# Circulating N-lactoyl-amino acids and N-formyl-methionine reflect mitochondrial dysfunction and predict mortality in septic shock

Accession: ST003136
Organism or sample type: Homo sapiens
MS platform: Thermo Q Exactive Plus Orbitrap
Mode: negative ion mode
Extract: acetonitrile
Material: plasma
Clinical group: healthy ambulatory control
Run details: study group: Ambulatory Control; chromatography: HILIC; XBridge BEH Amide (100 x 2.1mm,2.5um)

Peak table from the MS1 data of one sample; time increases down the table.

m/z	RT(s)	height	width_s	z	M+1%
179.071	97	8.0e4	3	-	-
199.098	97	7.4e4	8	-	-
135.082	97	7.2e4	8	-	-
203.129	97	7.0e4	6	-	-
279.099	97	6.1e4	8	-	-
461.328	97	5.2e4	8	-	-
153.092	97	4.5e4	21	-	-
197.049	97	3.8e4	8	-	-
182.046	98	3.0e5	11	-	-
102.064	98	2.1e5	18	-	-
222.080	98	1.4e5	6	-	-
267.091	98	9.7e4	47	-	-
132.868	98	8.9e4	26	-	-
211.059	99	4.4e5	7	-	-
188.897	99	4.1e5	5	-	-
263.129	99	3.1e5	7	-	-
190.895	99	2.8e5	5	-	-
197.082	99	1.9e5	12	-	-
439.374	99	1.1e5	5	-	-
423.239	99	8.3e4	8	-	-
886.617	99	6.7e4	6	-	-
118.005	99	3.2e4	95	-	-
177.040	100	6.2e5	11	1	7
85.005	100	5.6e5	6	-	-
167.932	100	3.7e5	4	-	-
92.035	100	2.6e5	16	-	-
247.082	100	1.7e5	11	-	-
281.101	100	1.3e5	5	-	-
169.929	100	1.2e5	4	-	-
222.114	100	9.4e4	5	-	-
819.554	100	8.5e4	5	-	-
200.093	100	8.1e4	24	-	-
128.072	100	7.1e4	19	-	-
869.675	100	6.6e4	16	-	-
126.997	100	6.1e4	11	-	-
539.355	100	5.7e4	5	-	-
227.033	100	5.2e4	14	-	-
626.346	101	7.5e5	5	1	39
129.051	101	6.6e5	7	-	-
652.420	101	1.9e5	5	-	-
209.082	101	1.8e5	5	-	-
584.357	101	1.8e5	6	-	-
587.347	101	1.8e5	6	-	-
508.340	101	1.7e5	5	-	-
585.354	101	1.4e5	4	-	-
609.331	101	1.2e5	5	-	-
672.389	101	9.2e4	5	-	-
568.362	102	6.5e5	5	1	34
199.170	102	6.4e5	6	-	-
585.331	102	4.7e5	6	1	37
526.294	102	2.4e5	6	1	33
436.284	102	1.9e5	4	-	-
600.330	102	1.9e5	4	1	27
566.346	102	1.7e5	5	-	-
650.404	102	1.5e5	5	1	32
506.325	102	1.5e5	4	-	-
402.286	102	1.2e5	5	-	-
528.309	102	1.0e5	5	-	-
583.339	102	1.0e5	6	-	-
136.891	102	9.9e4	20	-	-
551.347	102	9.1e4	5	-	-
424.198	102	4.1e4	5	-	-
171.020	102	3.4e4	67	-	-
112.040	102	2.8e4	26	-	-
143.021	102	2.7e4	24	-	-
624.388	104	6.3e5	7	1	36
556.326	104	5.9e5	7	-	-
89.025	104	4.6e5	22	-	-
648.388	104	3.0e5	7	1	32
504.308	104	2.7e5	5	-	-
581.321	104	2.4e5	6	1	22
564.331	104	1.6e5	5	-	-
449.255	104	1.6e5	5	-	-
129.040	104	1.4e5	8	-	-
409.236	104	1.1e5	6	-	-
129.074	104	9.3e4	5	-	-
636.350	104	5.9e4	5	-	-
78.959	104	5.2e4	6	-	-
566.385	104	4.7e4	5	-	-
129.019	104	3.6e4	8	-	-
481.887	104	3.5e4	5	-	-
147.947	104	3.1e4	19	-	-
540.331	105	6.6e5	8	1	27
557.322	105	6.5e5	7	1	24
576.331	105	2.6e5	6	1	30
255.631	105	2.0e5	6	2	28
328.162	105	1.5e5	5	-	-
502.295	105	1.4e5	6	-	-
535.315	105	1.2e5	7	1	34
113.036	105	1.1e5	14	-	-
523.315	105	5.1e4	7	-	-
435.251	105	4.1e4	6	-	-
161.914	105	3.9e4	11	-	-
163.025	105	3.4e4	5	-	-
122.000	105	2.8e4	22	-	-
552.331	106	7.0e5	7	1	31
83.025	106	7.0e5	8	-	-
146.966	106	5.6e5	5	-	-
129.007	106	2.5e5	7	-	-
129.105	106	2.2e5	11	-	-
540.365	106	1.2e5	5	1	24
129.858	106	5.7e4	12	-	-
92.025	106	5.5e4	26	-	-
128.260	106	5.3e4	14	-	-
191.056	106	4.7e4	12	-	-
214.033	107	7.6e4	11	-	-
194.043	107	3.5e4	8	-	-
162.940	107	3.2e4	7	-	-
263.023	107	3.1e4	12	-	-
498.262	107	2.7e4	9	-	-
158.989	107	2.6e4	26	-	-
129.006	108	1.6e5	6	-	-
281.101	108	1.2e5	7	-	-
596.357	108	4.3e4	5	-	-
178.051	108	4.1e4	18	-	-
871.689	108	3.7e4	21	-	-
241.217	108	3.1e4	20	-	-
526.315	110	6.8e5	7	1	31
452.278	110	6.0e5	7	1	26
129.031	110	5.2e5	11	1	5
134.895	110	3.9e5	18	-	-
129.072	110	1.2e5	15	-	-
885.550	110	1.2e5	6	-	-
509.300	110	1.2e5	7	1	24
528.294	110	5.0e4	6	-	-
255.087	110	4.7e4	11	-	-
152.011	110	3.2e4	11	-	-
84.029	110	3.2e4	14	-	-
203.129	110	3.1e4	18	-	-
117.030	111	6.8e5	12	-	-
216.078	111	1.6e5	17	1	12
394.056	111	1.6e5	10	-	-
164.035	111	1.4e5	14	-	-
172.088	111	1.2e5	14	-	-
474.263	111	1.2e5	6	-	-
153.019	111	9.7e4	16	-	-
733.550	111	8.9e4	7	-	-
169.048	111	6.7e4	10	-	-
389.270	111	6.7e4	20	-	-
115.023	111	6.4e4	12	-	-
113.097	111	5.0e4	14	-	-
89.016	111	4.3e4	10	-	-
138.020	111	4.3e4	64	-	-
415.022	111	3.9e4	5	-	-
439.374	111	3.7e4	8	-	-
862.552	111	3.4e4	6	-	-
887.561	111	3.1e4	8	-	-
747.566	111	3.1e4	8	-	-
97.030	111	3.0e4	13	-	-
107.025	111	2.8e4	20	-	-
153.056	111	2.5e4	18	-	-
88.012	112	1.5e5	12	-	-
171.103	112	1.4e5	36	-	-
331.061	112	1.2e5	11	-	-
128.035	112	1.1e5	16	-	-
367.037	112	7.8e4	11	-	-
450.262	112	7.6e4	7	-	-
101.981	112	4.8e4	10	-	-
133.051	112	4.3e4	11	-	-
112.052	112	4.3e4	37	-	-
446.087	112	4.2e4	5	-	-
268.997	112	3.6e4	8	-	-
369.034	112	2.8e4	8	-	-
228.205	112	2.7e4	8	-	-
133.992	113	3.0e5	12	-	-
130.066	113	1.2e5	12	-	-
199.018	113	6.0e4	10	-	-
211.098	113	4.0e4	23	-	-
267.084	113	2.9e4	5	-	-
89.013	113	2.8e4	12	-	-
197.118	113	2.7e4	24	-	-
211.084	114	7.4e4	11	-	-
83.037	114	4.5e4	10	-	-
538.352	114	4.2e4	25	-	-
183.066	114	4.0e4	17	-	-
283.109	116	3.4e5	12	1	18
222.992	116	1.1e5	12	-	-
149.061	116	6.2e4	19	-	-
213.017	116	4.9e4	12	-	-
95.980	116	3.7e4	12	-	-
166.984	116	3.5e4	12	-	-
100.986	116	2.7e4	8	-	-
157.050	116	2.7e4	21	-	-
253.069	116	2.5e4	6	-	-
172.958	117	1.9e5	13	-	-
115.044	117	1.3e5	13	-	-
76.970	117	9.8e4	12	-	-
186.077	117	9.2e4	13	-	-
584.357	117	8.7e4	13	-	-
581.329	117	5.2e4	14	-	-
181.995	117	4.1e4	10	-	-
257.176	117	3.8e4	19	-	-
393.292	117	3.3e4	20	-	-
143.916	117	2.7e4	14	-	-
94.981	118	7.0e5	14	-	-
87.045	118	4.8e5	18	1	5
116.929	118	2.4e5	14	-	-
242.176	118	1.6e5	13	1	14
160.040	118	1.1e5	12	-	-
171.056	118	1.0e5	19	-	-
